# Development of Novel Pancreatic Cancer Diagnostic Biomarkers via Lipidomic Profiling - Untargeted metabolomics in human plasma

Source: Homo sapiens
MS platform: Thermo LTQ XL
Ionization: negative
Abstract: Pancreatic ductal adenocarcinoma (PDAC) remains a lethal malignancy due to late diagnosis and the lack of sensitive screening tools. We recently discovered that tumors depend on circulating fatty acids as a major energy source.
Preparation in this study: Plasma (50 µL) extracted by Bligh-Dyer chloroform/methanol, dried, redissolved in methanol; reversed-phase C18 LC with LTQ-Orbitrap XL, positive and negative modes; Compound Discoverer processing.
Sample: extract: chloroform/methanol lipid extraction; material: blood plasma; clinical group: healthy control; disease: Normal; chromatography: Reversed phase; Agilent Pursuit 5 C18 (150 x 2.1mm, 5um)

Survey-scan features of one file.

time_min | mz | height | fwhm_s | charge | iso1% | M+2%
0.13 | 91.004 | 3.2e5 | 11 | - | - | -
0.19 | 306.918 | 5.9e4 | 10 | - | - | -
0.27 | 113.989 | 4.9e4 | 6 | - | - | -
0.43 | 89.024 | 6.8e4 | 6 | - | - | -
0.43 | 306.918 | 5.2e4 | 8 | - | - | -
0.55 | 113.989 | 4.8e4 | 12 | - | - | -
0.64 | 96.960 | 6.3e4 | 7 | - | - | -
0.81 | 96.960 | 5.8e4 | 17 | - | - | -
0.83 | 91.004 | 2.4e5 | 10 | - | - | -
1.03 | 162.839 | 4.8e5 | 4 | - | - | -
1.03 | 160.842 | 4.7e5 | 3 | - | - | -
1.07 | 94.925 | 1.5e6 | 5 | - | - | -
1.07 | 92.928 | 1.2e6 | 8 | - | - | -
1.07 | 150.886 | 1.1e6 | 5 | - | - | -
1.07 | 152.883 | 1.0e6 | 5 | - | - | -
1.07 | 268.800 | 8.1e5 | 5 | - | - | -
1.07 | 210.842 | 6.5e5 | 5 | - | - | -
1.07 | 266.803 | 5.4e5 | 4 | - | - | -
1.07 | 270.797 | 5.2e5 | 5 | - | - | -
1.07 | 154.880 | 3.3e5 | 4 | - | - | -
1.07 | 212.839 | 2.9e5 | 4 | - | - | -
1.07 | 96.922 | 2.8e5 | 3 | - | - | -
1.08 | 284.774 | 2.6e5 | 2 | - | - | -
1.09 | 208.845 | 4.9e5 | 5 | - | - | -
1.09 | 326.758 | 2.2e5 | 2 | - | - | -
1.10 | 215.032 | 5.0e6 | 10 | 1 | 6 | 31
1.10 | 187.006 | 9.1e5 | 8 | - | - | -
1.12 | 278.828 | 2.3e5 | 3 | - | - | -
1.13 | 160.915 | 3.4e5 | 7 | - | - | -
1.13 | 218.873 | 2.6e5 | 5 | - | - | -
1.13 | 220.870 | 2.6e5 | 5 | - | - | -
1.16 | 102.957 | 1.8e6 | 11 | - | - | -
1.16 | 104.954 | 6.3e5 | 11 | - | - | -
1.16 | 230.899 | 2.1e5 | 4 | - | - | -
1.17 | 228.902 | 3.4e5 | 10 | - | - | -
1.18 | 170.944 | 3.8e5 | 9 | - | - | -
1.21 | 179.056 | 2.1e6 | 11 | - | - | -
1.21 | 225.061 | 1.7e6 | 10 | - | - | -
1.21 | 91.004 | 3.5e5 | 13 | - | - | -
1.22 | 89.024 | 4.4e5 | 11 | - | - | -
1.23 | 112.985 | 3.1e6 | 8 | - | - | -
1.23 | 180.972 | 5.3e5 | 7 | - | - | -
1.23 | 238.931 | 4.4e5 | 8 | - | - | -
1.23 | 248.959 | 4.4e5 | 5 | - | - | -
1.24 | 157.011 | 4.3e5 | 7 | - | - | -
1.24 | 306.918 | 2.3e5 | 4 | - | - | -
1.29 | 146.983 | 3.2e5 | 7 | - | - | -
1.29 | 218.873 | 1.2e5 | 2 | - | - | -
1.30 | 269.087 | 4.8e5 | 13 | - | - | -
1.31 | 201.022 | 1.6e5 | 11 | - | - | -
1.31 | 160.915 | 1.4e5 | 3 | - | - | -
1.33 | 167.020 | 2.4e5 | 8 | - | - | -
1.34 | 150.886 | 2.9e5 | 20 | - | - | -
1.34 | 268.800 | 2.0e5 | 19 | - | - | -
1.34 | 210.841 | 1.8e5 | 19 | - | - | -
1.34 | 208.844 | 1.5e5 | 12 | - | - | -
1.34 | 270.797 | 1.4e5 | 8 | - | - | -
1.34 | 266.803 | 1.4e5 | 11 | - | - | -
1.35 | 152.883 | 2.9e5 | 19 | - | - | -
1.37 | 129.055 | 6.5e5 | 5 | - | - | -
1.37 | 367.157 | 2.6e5 | 3 | - | - | -
1.46 | 160.842 | 7.9e5 | 28 | - | - | -
1.46 | 162.839 | 7.3e5 | 29 | - | - | -
1.46 | 197.807 | 3.7e5 | 28 | - | - | -
1.46 | 195.810 | 2.8e5 | 27 | - | - | -
1.46 | 164.836 | 2.4e5 | 27 | - | - | -
1.46 | 199.804 | 1.8e5 | 28 | - | - | -
1.75 | 410.220 | 2.1e6 | 17 | 1 | 22 | 30
1.76 | 420.249 | 2.5e6 | 9 | 1 | 22 | -
1.76 | 374.243 | 3.4e5 | 9 | - | - | -
1.81 | 239.091 | 2.0e5 | 8 | - | - | -
1.89 | 164.908 | 1.2e5 | 4 | - | - | -
1.89 | 219.844 | 1.0e5 | 8 | - | - | -
1.89 | 255.821 | 9.9e4 | 7 | - | - | -
1.89 | 257.818 | 9.4e4 | 7 | - | - | -
1.89 | 129.055 | 9.3e4 | 31 | - | - | -
1.93 | 164.927 | 1.3e5 | 44 | - | - | -
1.93 | 343.993 | 8.5e4 | 33 | - | - | -
1.93 | 154.898 | 7.0e4 | 6 | - | - | -
1.94 | 104.954 | 2.1e5 | 85 | - | - | -
1.94 | 150.886 | 1.3e5 | 21 | - | - | -
1.94 | 152.883 | 1.3e5 | 18 | - | - | -
2.08 | 293.175 | 2.7e5 | 9 | - | - | -
2.09 | 191.107 | 2.7e5 | 7 | - | - | -
2.22 | 390.238 | 2.4e5 | 8 | 1 | 24 | -
2.22 | 426.215 | 1.3e5 | 8 | - | - | -
2.26 | 228.902 | 9.1e4 | 59 | - | - | -
2.26 | 230.899 | 5.6e4 | 18 | - | - | -
2.32 | 187.133 | 6.1e4 | 4 | - | - | -
2.45 | 296.889 | 5.0e4 | 12 | - | - | -
2.49 | 267.123 | 1.6e5 | 7 | - | - | -
2.49 | 232.914 | 6.2e4 | 23 | - | - | -
2.53 | 212.978 | 1.9e5 | 103 | - | - | -
2.53 | 168.989 | 1.2e5 | 108 | - | - | -
2.54 | 174.956 | 2.0e5 | 74 | - | - | -
2.54 | 170.944 | 1.3e5 | 67 | - | - | -
2.54 | 242.942 | 1.0e5 | 59 | - | - | -
2.55 | 238.931 | 1.8e5 | 62 | - | - | -
2.55 | 230.899 | 5.4e4 | 5 | - | - | -
2.67 | 265.147 | 1.7e5 | 9 | - | - | -
2.68 | 306.918 | 1.0e5 | 53 | - | - | -
2.68 | 240.928 | 6.4e4 | 28 | - | - | -
2.72 | 233.154 | 1.3e5 | 7 | - | - | -
2.88 | 310.930 | 3.9e4 | 5 | - | - | -
2.91 | 180.972 | 3.0e5 | 75 | - | - | -
2.91 | 248.959 | 2.9e5 | 42 | - | - | -
2.91 | 154.974 | 7.2e4 | 53 | - | - | -
2.92 | 112.985 | 1.3e6 | 78 | - | - | -
2.92 | 321.173 | 1.1e5 | 7 | - | - | -
2.97 | 311.167 | 1.3e5 | 15 | - | - | -
3.07 | 337.150 | 6.4e4 | 3 | - | - | -
3.13 | 391.295 | 4.7e6 | 7 | 1 | 25 | 3
3.13 | 427.271 | 6.3e5 | 6 | 1 | 24 | 31
3.13 | 459.282 | 3.5e5 | 8 | 1 | 25 | -
3.14 | 449.253 | 1.4e5 | 7 | - | - | -
3.25 | 293.178 | 2.0e5 | 7 | - | - | -
3.26 | 250.144 | 1.0e6 | 5 | 1 | 15 | -
3.26 | 437.289 | 4.4e5 | 5 | 1 | 26 | -
3.26 | 391.285 | 2.0e5 | 3 | - | - | -
3.26 | 325.183 | 1.8e5 | 11 | - | - | -
3.26 | 459.271 | 1.4e5 | 5 | - | - | -
3.28 | 170.944 | 6.8e4 | 20 | - | - | -
3.29 | 104.954 | 7.8e4 | 21 | - | - | -
3.29 | 242.942 | 7.2e4 | 21 | - | - | -
3.31 | 306.918 | 6.5e4 | 21 | - | - | -
3.32 | 316.947 | 1.4e5 | 34 | - | - | -
3.37 | 323.170 | 2.6e5 | 6 | - | - | -
3.37 | 313.141 | 1.2e5 | 6 | - | - | -
3.37 | 277.165 | 7.3e4 | 5 | - | - | -
3.37 | 315.139 | 4.6e4 | 3 | - | - | -
3.42 | 339.199 | 1.6e5 | 10 | - | - | -
3.42 | 297.242 | 5.0e4 | 4 | - | - | -
3.49 | 485.280 | 6.2e4 | 11 | - | - | -
3.55 | 580.284 | 3.9e4 | 4 | - | - | -
3.56 | 512.297 | 4.9e5 | 6 | 1 | 24 | -
3.56 | 586.312 | 2.5e5 | 5 | 1 | 33 | -
3.58 | 498.260 | 6.8e4 | 5 | - | - | -
3.58 | 588.471 | 4.8e4 | 3 | - | - | -
3.59 | 562.312 | 7.1e4 | 5 | - | - | -
3.60 | 242.942 | 3.5e4 | 4 | - | - | -
3.64 | 384.933 | 3.6e4 | 5 | - | - | -
3.64 | 306.918 | 3.5e4 | 3 | - | - | -
3.64 | 170.944 | 3.0e4 | 3 | - | - | -
3.65 | 321.209 | 4.6e4 | 3 | - | - | -
3.68 | 473.281 | 3.8e5 | 6 | 1 | 30 | -
3.68 | 538.313 | 3.5e5 | 6 | 1 | 25 | -
3.68 | 378.240 | 9.7e4 | 5 | - | - | -
3.73 | 299.258 | 4.4e4 | 4 | - | - | -
3.74 | 157.011 | 5.6e4 | 24 | - | - | -
3.77 | 249.148 | 1.0e5 | 5 | - | - | -
3.79 | 612.328 | 2.3e5 | 5 | 1 | 37 | -
3.80 | 349.240 | 6.2e4 | 4 | - | - | -
3.83 | 588.328 | 3.9e5 | 5 | 1 | 31 | -
3.83 | 524.276 | 3.0e5 | 5 | 1 | 30 | -
3.83 | 526.313 | 1.5e5 | 5 | 1 | 25 | -
3.85 | 500.276 | 1.7e5 | 6 | 1 | 25 | -
3.87 | 564.328 | 1.9e6 | 5 | 1 | 29 | 6
3.87 | 554.300 | 6.7e4 | 4 | - | - | -
3.87 | 218.971 | 3.9e4 | 14 | - | - | -
3.88 | 476.276 | 4.3e5 | 4 | 1 | 24 | -
3.88 | 632.315 | 5.9e4 | 5 | - | - | -
3.92 | 346.176 | 4.3e4 | 3 | - | - | -
3.94 | 530.299 | 9.0e4 | 15 | - | - | -
3.95 | 614.343 | 2.7e4 | 3 | - | - | -
3.96 | 608.315 | 9.5e4 | 8 | 1 | 29 | -
3.96 | 379.232 | 6.7e4 | 4 | - | - | -
3.98 | 248.959 | 7.8e4 | 7 | - | - | -
3.98 | 157.011 | 3.6e4 | 8 | - | - | -
4.00 | 590.344 | 8.9e4 | 3 | - | - | -
4.01 | 566.344 | 7.7e4 | 4 | - | - | -
4.03 | 271.227 | 3.1e4 | 3 | - | - | -
4.04 | 115.145 | 2.7e4 | 3 | - | - | -
4.04 | 532.296 | 2.7e4 | 10 | - | - | -
4.05 | 531.302 | 2.3e4 | 3 | - | - | -
4.06 | 102.976 | 1.2e5 | 4 | - | - | -
4.06 | 154.974 | 7.4e4 | 9 | - | - | -
4.06 | 128.974 | 6.5e4 | 5 | - | - | -
4.07 | 480.307 | 6.5e4 | 8 | - | - | -
4.07 | 110.984 | 3.2e4 | 5 | - | - | -
4.08 | 540.328 | 4.2e6 | 8 | 1 | 27 | 5
4.08 | 452.276 | 4.1e5 | 5 | 1 | 24 | -
4.11 | 172.966 | 2.8e4 | 4 | - | - | -
4.12 | 608.316 | 6.8e4 | 3 | - | - | -
4.12 | 339.231 | 4.6e4 | 4 | - | - | -
4.14 | 218.971 | 4.9e4 | 5 | - | - | -
4.15 | 566.343 | 1.2e6 | 5 | 1 | 29 | 5
4.15 | 297.242 | 4.2e4 | 3 | - | - | -
4.16 | 556.315 | 4.6e4 | 3 | - | - | -
4.18 | 478.292 | 1.6e5 | 5 | 1 | 29 | -
4.19 | 634.331 | 6.6e4 | 6 | - | - | -
4.20 | 301.216 | 1.9e5 | 4 | - | - | -
4.20 | 313.237 | 5.4e4 | 4 | - | - | -
4.21 | 271.227 | 5.0e5 | 4 | 1 | 16 | -
4.22 | 339.214 | 1.1e5 | 4 | - | - | -
4.27 | 436.281 | 2.2e5 | 4 | 1 | 20 | -
4.27 | 524.334 | 1.8e5 | 4 | 1 | 28 | -
4.27 | 465.339 | 7.1e4 | 8 | - | - | -
4.28 | 495.312 | 2.8e4 | 3 | - | - | -
4.32 | 554.344 | 2.3e5 | 6 | 1 | 26 | -
4.32 | 157.011 | 5.3e4 | 14 | - | - | -
